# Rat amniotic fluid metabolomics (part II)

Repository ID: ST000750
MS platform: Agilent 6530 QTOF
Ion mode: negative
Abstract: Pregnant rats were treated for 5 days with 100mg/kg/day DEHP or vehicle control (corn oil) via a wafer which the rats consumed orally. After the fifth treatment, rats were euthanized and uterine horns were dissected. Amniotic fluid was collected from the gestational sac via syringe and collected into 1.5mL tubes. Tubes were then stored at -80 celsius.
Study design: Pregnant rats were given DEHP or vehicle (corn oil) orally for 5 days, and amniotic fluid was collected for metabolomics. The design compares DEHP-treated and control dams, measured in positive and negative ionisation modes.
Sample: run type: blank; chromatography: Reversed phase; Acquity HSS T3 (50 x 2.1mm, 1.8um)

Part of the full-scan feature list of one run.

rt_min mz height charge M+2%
4.41 179.057 6.0e4 1 -
4.58 203.002 6.0e4 1 6
4.58 259.129 1.8e4 1 -
4.70 281.101 4.3e4 1 2
4.70 197.043 3.2e4 1 2
4.70 187.014 1.2e4 - -
4.71 129.056 7.9e5 1 1
4.78 330.096 2.1e4 1 4
4.79 178.051 2.1e5 1 1
4.79 246.038 1.5e4 1 -
4.98 209.068 1.2e4 1 4
5.13 230.013 1.3e4 1 7
5.21 263.104 1.4e5 1 2
5.22 331.091 1.4e4 - -
5.25 486.305 2.7e4 1 5
5.28 297.064 1.7e4 1 -
5.28 137.037 2.8e4 1 -
5.28 205.024 2.1e4 1 -
5.31 347.034 1.3e4 1 -
5.35 397.004 8.4e4 1 11
5.36 187.007 1.6e6 1 5
5.37 254.994 3.0e4 1 7
5.50 131.071 1.4e4 1 -
5.51 212.979 1.0e5 1 -
5.51 168.989 7.0e4 1 -
5.72 894.445 1.3e4 1 16
5.88 230.997 4.0e4 1 5
6.06 112.986 2.0e4 - -
6.13 131.071 1.2e4 1 -
6.22 194.045 2.1e4 1 -
6.37 361.129 1.7e4 1 6
6.38 131.071 1.7e4 - -
6.39 508.289 3.5e4 1 5
6.44 595.321 3.7e4 1 7
6.52 252.045 1.2e4 1 -
6.59 666.359 1.1e5 1 8
6.61 345.134 2.0e4 1 4
6.62 755.385 1.6e4 1 13
6.64 740.337 1.7e4 1 10
6.97 199.007 5.9e4 1 6
7.04 213.018 1.9e4 1 35
7.07 165.055 2.3e4 1 -
7.19 966.001 1.7e4 1 5
7.36 256.967 1.3e4 1 95
7.39 204.066 3.6e4 1 -
7.42 345.135 6.4e4 1 4
7.65 145.043 1.2e4 1 -
7.80 174.956 1.8e4 1 -
8.18 205.011 1.4e4 - -
8.19 137.024 1.6e5 - -
8.19 297.038 1.1e5 1 3
8.22 138.028 1.2e4 1 -
8.36 547.774 7.5e4 2 -
8.36 565.762 2.4e4 2 -
8.49 414.125 1.2e4 1 -
8.53 691.278 1.7e6 1 12
8.53 345.135 1.4e6 1 3
8.53 713.260 2.2e5 1 11
8.53 691.505 1.2e5 - -
8.53 381.112 1.2e5 1 33
8.56 413.122 5.4e4 - -
8.57 475.092 1.3e4 1 7
8.58 403.093 1.3e4 1 -
8.82 245.049 5.2e4 1 -
8.94 347.151 2.0e5 1 3
8.94 415.138 2.3e4 1 5
8.94 383.127 2.0e4 1 32
8.94 695.308 1.4e4 1 -
9.24 766.836 2.8e4 2 -
9.87 213.022 1.9e4 - -
9.95 255.088 1.1e5 1 2
10.08 604.317 1.3e5 2 -
10.08 622.305 3.6e4 2 -
10.30 940.454 4.5e4 1 15
10.79 187.097 3.6e4 1 2
11.53 345.155 1.4e4 1 4
11.61 385.169 1.3e4 1 -
11.74 159.102 2.4e4 1 -
12.08 696.773 1.2e4 2 -
12.11 157.087 1.6e4 1 -
12.28 495.224 1.4e4 1 7
12.69 229.054 3.3e4 - -
12.91 716.853 1.7e4 2 -
12.95 383.154 3.2e4 - -
13.07 235.098 5.6e4 1 2
13.07 191.108 3.2e4 1 2
13.07 281.103 2.2e4 1 -
13.07 257.079 1.3e4 1 -
13.07 221.118 1.2e4 1 -
13.11 159.102 1.3e4 1 -
13.16 462.177 2.4e4 1 6
13.18 330.055 2.9e4 1 6
13.46 395.163 3.5e4 1 36
13.47 405.192 1.6e4 1 -
13.54 381.123 1.5e4 1 35
13.54 345.146 1.2e4 1 6
13.89 397.179 7.3e4 1 33
13.89 407.207 7.1e4 1 6
13.98 381.122 1.7e4 1 36
13.98 345.146 1.3e4 1 -
14.03 541.266 2.7e4 1 8
14.08 313.119 2.2e4 1 3
14.47 539.250 2.7e4 1 -
14.49 313.119 2.4e4 1 4
14.66 369.174 3.0e4 1 8
14.77 527.214 1.2e4 1 7
15.32 333.207 1.7e4 1 5
15.37 583.257 3.2e4 1 10
15.47 367.159 5.2e5 1 7
15.47 435.146 3.1e4 - -
15.64 350.027 6.7e4 1 11
15.68 415.197 1.4e4 1 6
15.73 307.080 2.4e4 1 -
15.74 239.093 5.0e5 1 2
15.74 501.174 1.4e4 1 -
15.80 185.097 7.3e4 1 -
15.80 229.087 3.0e4 1 -
15.80 297.074 2.5e4 1 -
15.87 242.176 3.1e4 1 2
15.88 241.087 5.0e4 1 4
15.90 185.117 2.6e4 1 -
15.98 413.200 3.7e4 - -
16.06 369.174 6.8e4 1 8
16.38 187.134 2.8e4 1 -
16.53 331.176 2.6e4 1 4
16.58 229.144 1.4e4 1 -
16.63 241.144 1.9e4 1 -
16.75 174.956 2.1e4 - -
17.33 369.175 1.8e5 1 7
17.33 309.170 1.4e4 1 7
17.33 437.162 1.4e4 - -
17.35 187.134 2.1e4 1 2
17.43 293.176 1.6e4 1 -
17.50 397.206 7.0e4 1 9
17.61 279.124 6.3e4 1 -
17.65 434.220 1.8e4 1 4
17.69 293.176 1.5e4 1 -
17.80 448.307 6.0e4 1 5
17.90 541.338 1.4e4 1 7
18.07 292.098 2.1e4 1 -
18.11 465.250 1.9e4 1 -
18.20 286.145 2.3e4 1 -
18.28 539.250 2.3e4 1 8
18.39 631.243 1.5e4 1 9
18.56 317.059 6.2e4 1 33
18.56 231.021 2.5e4 1 36
18.69 257.175 1.4e4 1 -
18.69 499.291 1.5e4 1 8
18.73 446.291 1.8e4 1 -
18.74 267.124 4.2e5 1 2
18.74 335.111 2.2e4 1 -
18.74 505.208 2.0e4 1 6
18.92 205.123 3.0e4 1 2
18.92 273.111 1.3e4 1 -
18.94 541.338 2.5e4 1 7
18.94 531.309 1.4e4 - -
18.98 464.302 1.1e5 1 5
19.09 511.291 3.2e4 1 8
19.35 437.291 2.1e4 1 6
19.43 624.337 2.2e4 1 9
19.44 556.326 4.1e4 1 6
19.48 215.165 1.7e4 1 -
19.49 613.360 1.7e4 1 9
19.55 525.345 1.1e5 1 6
19.55 515.316 3.6e4 1 38
19.57 515.314 3.3e4 1 40
19.61 437.291 1.7e4 1 5
19.72 233.155 1.5e4 1 -
19.72 239.165 1.4e4 1 -
19.84 277.181 1.4e4 1 4
19.86 580.326 1.5e4 1 9
19.89 525.345 6.6e5 1 6
19.89 515.315 1.5e5 1 34
19.89 995.660 3.9e4 1 52
20.10 277.145 8.5e4 1 3
20.14 498.290 2.9e4 - -
20.21 507.225 1.8e5 1 6
20.22 529.209 1.7e4 1 7
20.37 448.308 4.3e5 1 5
20.37 516.295 2.8e4 1 7
20.37 897.621 2.3e4 1 19
20.41 397.223 1.2e4 1 6
20.45 407.280 3.6e4 1 5
20.51 481.281 3.2e4 1 8
20.56 437.291 2.7e4 1 5
20.56 391.285 2.1e4 1 -
20.70 567.317 1.4e4 1 10
20.75 448.308 2.1e5 1 5
20.75 516.294 1.4e4 1 7
20.89 241.181 1.6e4 1 -
21.01 376.226 1.1e4 - -
21.11 250.145 2.2e4 1 -
21.13 309.207 3.0e4 1 -
21.20 315.254 3.9e4 1 -
21.20 285.207 1.6e4 1 -
21.32 512.295 6.1e4 1 6
21.36 271.228 2.7e4 1 -
21.36 295.228 1.5e4 1 -
21.40 512.271 1.5e4 - -
21.42 265.149 1.2e4 - -
21.44 317.212 1.5e4 1 -
21.50 621.329 2.0e4 1 11
21.50 243.197 1.4e4 1 -
21.51 295.228 1.9e5 1 4
21.51 363.216 1.3e4 1 -
21.51 331.204 1.2e4 1 42
21.55 527.194 1.7e4 1 -
21.56 507.225 1.6e4 1 -
21.57 512.300 3.8e5 1 5
21.57 502.271 4.5e4 1 33
21.57 580.287 2.2e4 1 8
21.57 447.276 2.1e4 1 -
21.58 979.596 1.8e4 1 16
21.59 432.312 1.5e4 1 6
21.60 586.316 2.2e4 1 8
21.61 271.228 1.7e4 1 -
21.62 437.292 9.2e4 1 5
21.64 311.224 1.7e5 1 3
21.64 333.205 1.5e4 1 -
21.65 538.316 5.5e4 1 6
21.66 223.170 1.7e4 1 -
21.67 527.195 1.6e4 1 11
21.67 659.145 1.6e4 1 17
21.70 487.327 1.5e4 1 -
21.70 463.306 1.3e4 1 15
21.72 295.228 1.7e4 1 -
21.72 459.273 1.2e4 1 -
21.73 391.286 1.6e5 1 4
21.73 427.263 2.4e4 1 36
21.74 562.316 7.7e4 1 6
21.74 552.287 1.1e4 1 35
21.75 453.322 2.8e4 1 11
21.75 343.228 2.2e4 1 8
21.75 431.316 2.2e4 1 10
21.76 586.316 1.3e5 1 7
21.76 199.170 4.1e4 1 -
21.76 576.287 1.9e4 1 35
21.76 299.097 1.7e4 1 -
21.76 474.264 1.3e4 - -
21.76 267.158 1.1e4 1 -
21.78 449.255 9.9e4 1 6
21.78 378.245 2.2e4 - -
21.79 297.153 3.9e4 1 -
21.80 498.264 2.2e4 - -
21.80 526.315 2.1e4 1 -
21.81 297.243 6.9e4 1 3
21.84 538.317 4.0e5 1 5
21.84 528.287 4.6e4 1 37
21.84 606.302 2.1e4 1 7
21.86 313.238 1.3e4 1 -
21.86 271.227 1.2e4 1 -
21.87 319.229 1.7e5 1 -
21.87 812.545 1.3e4 1 19
21.88 321.242 1.9e4 1 -
21.88 355.204 1.5e4 1 44
21.89 453.322 3.7e4 1 -
21.90 475.306 3.3e4 1 -
21.90 429.301 3.2e4 1 -
21.93 481.353 1.5e4 1 -
21.95 564.332 6.2e5 1 6
21.95 554.302 6.6e4 1 33
21.95 632.319 2.6e4 1 9
21.97 476.279 8.1e4 - -
21.97 477.289 2.1e4 - -
21.97 317.212 1.8e4 1 -
21.98 588.332 1.7e5 1 7
21.98 526.316 1.4e5 1 7
21.98 578.303 1.9e4 1 41
21.98 516.287 1.5e4 1 42
21.99 612.331 2.8e4 1 8
22.00 500.279 9.4e4 1 5
22.00 524.279 3.7e4 1 -
22.01 144.923 1.7e4 1 -
22.03 130.944 5.3e4 1 -
22.03 100.934 4.1e4 1 -
22.03 313.239 2.1e4 1 5
22.04 116.928 1.9e4 - -
22.05 225.186 4.4e4 1 -
22.05 297.243 4.1e4 1 -
22.05 363.254 1.6e4 1 -
22.06 554.303 7.5e4 1 36
22.06 632.318 2.6e4 1 9
22.07 564.332 1.1e6 1 6
22.10 588.332 2.4e5 1 7
22.10 612.331 3.8e4 1 -
22.10 476.280 5.1e5 1 5
22.10 995.611 2.7e4 1 16
22.11 500.280 3.2e5 1 5
22.11 524.279 1.5e5 1 6
22.11 249.186 1.6e4 1 -
22.12 295.228 1.6e4 1 -
22.12 971.611 1.5e4 1 15
22.13 225.186 1.7e4 1 -
22.14 540.332 7.4e5 1 5
22.14 530.302 5.7e4 1 34
22.15 452.279 2.6e4 - -
22.15 608.318 2.0e4 - -
22.15 552.331 1.9e4 1 -
22.16 299.259 7.3e4 1 3
22.18 590.347 4.6e4 1 7
22.20 100.934 4.5e4 1 -
22.20 385.260 1.7e4 1 21
22.20 130.944 6.1e4 1 -
22.20 116.928 1.7e4 1 -
22.20 144.923 1.6e4 1 11
22.20 174.956 1.1e4 - -
22.21 363.254 1.1e4 1 -
22.22 614.346 1.6e4 1 10
22.23 530.303 7.3e4 1 34
22.23 626.277 1.3e4 1 -
22.24 365.269 3.5e4 1 -
22.25 540.332 1.2e6 1 5
22.25 526.295 3.4e4 1 6
22.26 452.280 2.5e5 1 4
22.28 275.202 2.0e4 1 -
22.29 478.295 4.2e4 - -
22.30 502.294 3.0e4 1 -
22.30 590.347 1.1e5 1 7
22.30 608.319 2.1e4 1 10
22.31 251.201 3.1e4 1 -
22.31 481.352 2.3e4 1 -
22.32 365.270 2.7e4 1 -
22.34 614.347 1.9e4 1 13
22.34 367.248 1.2e4 - -
22.35 526.295 1.5e4 - -
22.35 341.270 1.3e4 1 -
22.38 566.348 8.5e5 1 6
22.38 556.319 6.0e4 - -
22.38 558.317 2.1e4 1 7
22.39 478.295 2.9e5 1 4
22.40 634.334 2.6e4 - -
22.41 297.243 2.8e4 1 -
22.42 271.228 8.0e4 1 -
22.44 227.202 2.5e5 1 2
22.44 295.190 3.6e4 1 -
22.44 538.335 3.0e4 - -
22.44 483.369 2.8e4 1 -
22.44 273.208 2.4e4 1 -
22.44 748.550 1.7e4 1 -
22.44 477.391 1.6e4 - -
22.44 539.349 1.6e4 - -
22.45 524.337 6.8e4 1 6
22.45 327.127 2.9e4 1 9
22.45 467.372 1.6e4 1 -
22.45 346.101 1.2e4 - -
22.45 436.284 6.3e4 - -
22.45 457.353 1.5e4 1 -
22.46 616.362 1.6e4 1 12
22.46 441.358 1.5e4 1 -
22.47 554.348 1.2e5 1 -
22.47 544.319 1.5e4 - -
22.49 301.218 2.6e5 1 3
22.50 311.169 4.3e4 1 -
22.50 396.117 1.6e4 - -
22.50 116.928 1.4e4 1 -
22.50 277.218 5.5e5 1 2
22.50 526.353 7.9e4 1 -
22.50 377.143 3.0e4 1 12
22.50 345.206 2.9e4 1 -
22.50 638.365 1.6e4 - -
22.50 639.380 1.2e4 1 -
22.50 609.490 1.1e4 1 28
22.51 592.363 2.7e4 1 -
22.51 485.383 1.5e4 1 -
22.52 437.327 2.5e4 - -
22.53 465.358 5.6e4 1 -
22.53 517.390 4.0e4 1 -
22.53 327.256 1.4e4 1 -
22.54 391.288 7.4e4 1 22
22.54 509.385 1.6e4 1 -
22.55 462.301 2.6e4 - -
22.55 568.363 2.1e5 1 6
22.55 558.334 2.8e4 - -
22.55 417.301 1.4e4 1 -
22.55 636.352 1.2e4 1 -
22.56 253.218 5.1e5 1 2
22.56 321.205 4.3e4 1 -
22.56 480.310 2.7e4 - -
22.56 776.581 2.5e4 1 -
22.56 299.224 2.3e4 1 -
22.56 451.342 1.4e4 1 23
22.57 353.143 3.0e4 1 10
22.57 590.365 2.6e4 - -
22.57 529.423 1.8e4 1 -
22.57 599.507 1.7e4 1 15
22.57 591.380 1.7e4 - -
22.57 585.491 1.6e4 1 27
22.57 372.117 1.5e4 - -
22.60 552.367 6.1e4 1 7
22.60 130.944 5.1e4 - -
22.60 100.934 4.0e4 - -
22.60 367.246 1.9e4 1 43
22.60 144.923 1.3e4 - -
22.61 489.358 3.0e4 1 -
22.61 381.261 1.8e4 1 40
22.63 377.273 5.6e4 1 -
22.63 636.351 2.4e4 1 10
22.63 431.317 1.5e4 1 10
22.64 558.335 4.6e4 1 35
22.65 568.364 7.4e5 1 6
